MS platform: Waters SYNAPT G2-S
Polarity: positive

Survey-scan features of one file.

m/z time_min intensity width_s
442.295 22.61 2.8e2 2
722.538 22.61 2.7e2 5
311.288 22.61 2.2e2 1
356.280 22.61 4.1e2 3
535.244 22.61 2.8e2 3
692.615 22.61 2.4e2 3
458.266 22.61 2.3e2 3
639.606 22.62 4.5e2 6
312.324 22.62 2.9e2 3
664.527 22.62 2.6e2 7
517.418 22.62 2.2e2 3
575.096 22.63 2.9e2 3
641.573 22.64 5.3e2 1
577.437 22.64 2.7e2 3
546.456 22.64 2.5e2 5
626.357 22.64 2.4e2 6
765.516 22.64 2.2e2 3
694.020 22.64 4.4e2 3
592.118 22.64 3.9e2 3
488.386 22.64 3.2e2 5
749.536 22.64 3.0e2 3
896.443 22.64 2.7e2 2
611.347 22.64 2.4e2 3
832.619 22.64 2.4e2 3
419.309 22.65 4.5e2 4
691.597 22.65 3.8e2 2
187.143 22.65 2.9e2 2
727.562 22.65 2.5e2 1
639.601 22.65 3.3e2 7
566.381 22.65 2.8e2 2
727.556 22.65 2.8e2 6
569.294 22.65 2.3e2 3
693.526 22.66 4.9e2 1
470.325 22.66 2.5e2 3
901.403 22.66 3.6e2 4
365.260 22.66 2.9e2 2
363.303 22.66 2.5e2 1
455.308 22.66 2.2e2 5
668.609 22.66 3.0e2 2
251.044 22.67 3.3e2 5
635.481 22.67 2.6e2 2
597.945 22.67 2.2e2 3
598.619 22.67 2.4e2 3
664.530 22.67 2.3e2 5
728.559 22.67 2.2e2 8
133.063 22.68 4.0e2 2
551.282 22.68 2.8e2 2
283.260 22.68 2.6e2 6
552.627 22.68 2.3e2 5
341.091 22.68 2.1e2 8
625.351 22.69 5.0e2 1
626.362 22.69 2.1e2 3
896.442 22.69 3.2e2 2
603.317 22.69 2.6e2 5
171.148 22.70 3.2e2 5
469.330 22.71 3.5e2 2
327.073 22.71 2.7e2 4
397.292 22.71 2.2e2 2
383.310 22.71 5.3e2 5
475.319 22.71 2.8e2 4
361.186 22.72 3.5e2 2
607.461 22.72 2.6e2 2
417.334 22.72 2.5e2 1
638.597 22.72 4.7e2 3
419.309 22.72 3.9e2 5
356.281 22.72 4.6e2 1
752.062 22.73 3.3e2 3
537.341 22.73 2.8e2 1
550.411 22.73 3.4e2 3
640.583 22.74 5.2e2 1
693.526 22.74 2.2e2 3
383.316 22.75 3.9e2 2
468.843 22.75 2.4e2 2
279.090 22.75 4.0e2 9
674.472 22.75 3.1e2 4
551.632 22.75 3.0e2 1
538.350 22.75 3.0e2 1
275.161 22.76 2.5e2 2
457.260 22.76 2.5e2 2
788.599 22.76 2.2e2 4
606.465 22.76 4.4e2 2
575.098 22.76 2.7e2 8
537.340 22.77 2.2e2 1
256.261 22.77 2.1e2 2
611.340 22.77 3.6e2 5
511.266 22.77 3.1e2 3
641.591 22.77 2.2e2 1
626.361 22.77 2.2e2 2
666.589 22.77 2.1e2 8
356.284 22.78 4.4e2 6
457.266 22.78 4.0e2 2
414.267 22.78 3.2e2 5
305.130 22.78 2.4e2 1
565.376 22.78 4.3e2 2
305.127 22.78 2.8e2 6
418.253 22.78 2.6e2 3
88.004 22.78 2.4e2 5
332.325 22.79 4.2e2 5
744.577 22.79 2.6e2 6
607.463 22.79 2.2e2 4
135.925 22.79 3.1e2 6
597.326 22.79 3.1e2 1
129.053 22.79 2.4e2 2
325.208 22.79 2.2e2 5
383.307 22.79 2.7e2 3
796.606 22.79 2.4e2 8
133.928 22.80 4.6e2 4
488.392 22.80 2.6e2 3
143.958 22.80 2.9e2 5
475.316 22.80 2.5e2 3
110.008 22.84 3.4e2 1
198.937 22.85 4.8e2 2
99.968 22.85 2.4e2 7
606.959 22.86 3.3e2 4
218.907 22.86 2.9e2 4
99.511 22.87 3.2e2 4
318.872 22.87 2.5e2 4
196.855 22.87 2.6e2 5
336.840 22.87 2.6e2 1
222.858 22.87 2.3e2 3
100.956 22.87 5.4e2 11
334.842 22.87 4.6e2 4
115.963 22.87 2.3e2 2
97.990 22.88 5.2e2 2
356.285 22.88 4.2e2 1
474.826 22.88 4.0e2 1
234.883 22.88 3.7e2 4
194.858 22.88 3.4e2 4
362.845 22.88 3.4e2 3
282.901 22.88 2.5e2 5
625.348 22.88 2.5e2 1
229.890 22.88 2.6e2 2
130.932 22.88 2.2e2 4
170.926 22.89 3.3e2 3
186.920 22.89 4.1e2 3
228.931 22.89 2.5e2 1
158.926 22.90 4.5e2 1
327.248 22.90 3.9e2 2
184.883 22.90 3.1e2 2
222.857 22.90 2.7e2 1
117.953 22.90 3.3e2 2
186.922 22.90 2.5e2 3
441.293 22.90 2.7e2 3
70.980 22.91 3.0e2 4
325.268 22.91 2.3e2 1
625.354 22.91 3.8e2 2
74.930 22.91 3.1e2 2
327.251 22.92 4.1e2 1
140.994 22.93 2.4e2 3
232.891 22.93 3.4e2 1
625.357 22.94 4.2e2 2
133.062 22.95 3.1e2 2
413.263 22.96 2.9e2 2
519.395 22.98 2.4e2 1
124.086 22.99 2.3e2 3
473.314 22.99 3.4e2 1
133.063 22.99 2.6e2 2
115.965 23.00 3.2e2 2
625.349 23.00 3.1e2 4
171.148 23.01 3.0e2 5
139.922 23.01 2.6e2 5
473.309 23.02 2.8e2 2
611.343 23.03 3.2e2 6
279.090 23.06 3.2e2 7
516.419 23.07 2.1e2 4
137.986 23.09 2.2e2 2
133.062 23.09 2.6e2 3
313.325 23.10 2.9e2 1
269.098 23.11 2.5e2 2
551.283 23.11 2.3e2 2
132.002 23.12 2.7e2 2
338.335 23.12 2.6e2 2
145.035 23.14 2.6e2 1
279.089 23.14 2.6e2 3
338.339 23.15 2.9e2 3
100.956 23.15 2.6e2 3
141.982 23.16 2.6e2 2
611.342 23.17 2.6e2 3
133.930 23.17 2.3e2 4
194.115 23.20 2.2e2 2
72.937 23.21 2.5e2 2
269.096 23.22 2.4e2 3
144.980 23.22 2.2e2 2
261.905 23.23 3.2e2 2
102.011 23.23 2.1e2 2
230.887 23.24 2.4e2 1
279.092 23.24 3.0e2 2
126.970 23.25 4.4e2 4
142.963 23.25 3.0e2 3
214.917 23.28 3.0e2 2
303.878 23.28 2.5e2 3
132.002 23.31 2.9e2 5
116.975 23.31 2.3e2 5
279.089 23.31 4.1e2 3
303.880 23.32 2.4e2 4
136.060 23.32 2.2e2 1
194.115 23.34 2.5e2 1
101.939 23.35 2.2e2 3
437.470 23.35 4.4e2 5
116.976 23.35 2.4e2 1
114.971 23.36 3.3e2 1
136.061 23.36 3.4e2 3
97.961 23.36 2.4e2 3
171.147 23.37 3.2e2 3
135.990 23.38 2.1e2 1
171.149 23.38 2.7e2 2
115.957 23.38 3.0e2 5
133.925 23.38 2.2e2 1
293.856 23.38 2.2e2 2
237.862 23.39 2.3e2 2
230.889 23.39 2.4e2 2
104.008 23.39 4.8e2 5
133.063 23.39 2.8e2 2
172.974 23.40 4.4e2 2
102.012 23.40 4.1e2 1
252.827 23.42 2.4e2 1
319.950 23.42 2.6e2 1
246.860 23.42 2.5e2 2
127.978 23.43 2.9e2 2
218.864 23.44 3.3e2 3
138.988 23.44 2.2e2 2
114.970 23.45 3.1e2 2
103.955 23.45 2.7e2 2
237.861 23.46 2.3e2 8
303.880 23.46 3.8e2 3
94.965 23.46 3.0e2 6
139.986 23.47 4.7e2 4
131.927 23.47 4.6e2 3
132.003 23.50 2.5e2 6
392.811 23.50 2.5e2 4
261.906 23.51 2.2e2 3
138.989 23.51 2.4e2 1
133.927 23.51 3.1e2 5
124.954 23.52 2.6e2 3
102.012 23.52 3.4e2 1
218.865 23.53 2.8e2 7
172.975 23.53 3.9e2 5
131.949 23.54 3.4e2 2
453.783 23.54 2.7e2 1
104.008 23.55 4.5e2 2
149.954 23.55 2.2e2 3
171.147 23.55 3.5e2 2
125.986 23.56 3.3e2 2
141.982 23.56 2.6e2 2
295.846 23.56 2.1e2 1
135.926 23.56 2.1e2 2
115.961 23.56 3.3e2 1
279.091 23.57 3.4e2 1
116.975 23.57 2.2e2 4
246.859 23.58 3.0e2 3
97.961 23.58 2.4e2 4
98.961 23.59 4.2e2 5
136.060 23.60 3.1e2 2
195.910 23.60 2.3e2 2
132.002 23.60 2.2e2 3
247.891 23.60 2.1e2 2
171.148 23.61 3.5e2 3
261.903 23.61 2.7e2 1
294.853 23.61 2.2e2 2
258.883 23.61 2.1e2 2
127.977 23.62 3.0e2 4
214.915 23.62 2.5e2 4
303.882 23.63 3.4e2 7
293.851 23.64 5.2e2 3
125.985 23.64 3.5e2 2
133.929 23.65 2.8e2 1
139.989 23.65 2.2e2 2
72.937 23.66 4.3e2 9
218.864 23.66 2.8e2 5
102.012 23.66 3.3e2 3
209.926 23.66 2.4e2 2
279.089 23.67 3.0e2 5
237.862 23.67 3.0e2 3
171.149 23.68 2.4e2 1
133.926 23.68 3.7e2 7
127.978 23.68 2.9e2 3
171.146 23.69 3.0e2 4
158.001 23.69 2.8e2 1
392.808 23.69 3.1e2 3
230.888 23.69 3.5e2 2
115.957 23.74 3.2e2 3
437.470 23.74 3.0e2 2
127.974 23.74 2.2e2 2
142.965 23.75 5.0e2 11
94.965 23.75 3.3e2 5
111.967 23.75 2.3e2 6
104.008 23.77 4.3e2 3
102.012 23.77 3.1e2 1
124.955 23.78 2.4e2 2
172.975 23.79 5.2e2 6
103.955 23.79 2.3e2 3
72.937 23.81 4.3e2 3
262.854 23.82 3.6e2 3
279.090 23.83 3.4e2 3
116.976 23.83 2.1e2 2
124.955 23.83 2.1e2 2
209.924 23.83 2.1e2 2
138.988 23.83 2.8e2 3
97.961 23.83 2.6e2 2
230.888 23.83 2.5e2 1
237.861 23.83 2.4e2 4
127.978 23.85 3.1e2 3
293.851 23.85 3.9e2 6
437.469 23.85 2.7e2 2
124.954 23.85 2.3e2 1
72.937 23.86 4.1e2 10
136.060 23.86 2.1e2 2
209.928 23.86 2.9e2 1
214.915 23.87 2.6e2 4
218.864 23.88 2.2e2 2
237.860 23.88 2.1e2 3
125.985 23.88 3.9e2 1
158.001 23.88 2.8e2 1
114.970 23.88 2.4e2 7
132.004 23.89 2.2e2 1
261.906 23.89 2.1e2 4
142.966 23.90 3.3e2 1
94.965 23.91 3.6e2 2
136.061 23.91 2.3e2 3
293.854 23.91 4.4e2 5
382.782 23.91 2.1e2 2
201.885 23.95 2.4e2 3
136.060 23.95 2.5e2 1
226.908 23.95 2.4e2 5
246.858 23.95 2.4e2 3
104.008 23.96 3.0e2 1
209.926 23.96 2.1e2 1
133.929 23.96 3.4e2 2
131.949 23.96 2.4e2 3
94.965 23.97 2.8e2 3
127.977 23.98 3.3e2 2
103.955 23.98 2.7e2 2
98.961 23.99 3.7e2 2
102.012 24.00 2.9e2 6
218.864 24.00 2.7e2 1
303.878 24.01 2.5e2 1
437.469 24.01 2.1e2 1
237.860 24.01 2.2e2 2
94.965 24.03 2.4e2 1
262.854 24.03 3.3e2 1
262.851 24.04 2.3e2 3
226.906 24.04 2.1e2 2
102.012 24.06 4.2e2 1
116.975 24.07 2.5e2 1
94.965 24.07 2.4e2 3
194.114 24.07 2.5e2 2
171.147 24.08 2.4e2 2
262.854 24.10 2.7e2 6
142.965 24.11 4.0e2 7
279.090 24.11 3.4e2 4
131.949 24.11 3.7e2 1
194.117 24.11 2.4e2 4
195.909 24.12 2.2e2 2
97.961 24.12 2.1e2 3
104.007 24.12 4.4e2 3
171.149 24.12 2.2e2 3
194.114 24.13 3.2e2 3
102.012 24.13 2.5e2 3
72.937 24.17 3.8e2 4
141.957 24.18 4.5e2 4
115.956 24.19 3.1e2 2
230.887 24.19 2.5e2 2
246.860 24.20 2.2e2 1
293.852 24.21 3.8e2 3
125.985 24.21 3.3e2 3
114.970 24.22 2.4e2 2
218.865 24.22 2.2e2 2
126.971 24.23 5.3e2 5
141.956 24.24 4.2e2 1
237.861 24.24 2.4e2 3
214.915 24.24 2.7e2 2
102.012 24.24 3.4e2 2
319.949 24.25 2.4e2 2
131.949 24.26 2.6e2 4
114.970 24.27 2.8e2 2
138.989 24.27 2.2e2 4
97.963 24.28 2.7e2 2
195.908 24.28 2.3e2 1
262.854 24.31 2.9e2 5
116.975 24.31 2.4e2 3
214.915 24.32 3.0e2 2
195.910 24.33 3.5e2 4
226.907 24.33 2.3e2 3
125.985 24.38 2.8e2 8
97.968 24.40 5.3e2 7
126.970 24.40 3.5e2 1
130.007 24.40 2.2e2 1
102.012 24.41 3.3e2 2
126.971 24.41 2.9e2 2
148.931 24.41 2.1e2 2
104.008 24.41 4.4e2 1
115.957 24.41 2.6e2 2
97.962 24.43 2.3e2 1
279.090 24.45 3.5e2 3
195.908 24.45 3.4e2 1
94.965 24.47 2.4e2 1
133.926 24.51 3.1e2 2
112.955 24.51 3.5e2 2
116.975 24.51 2.3e2 4
102.012 24.52 3.3e2 4
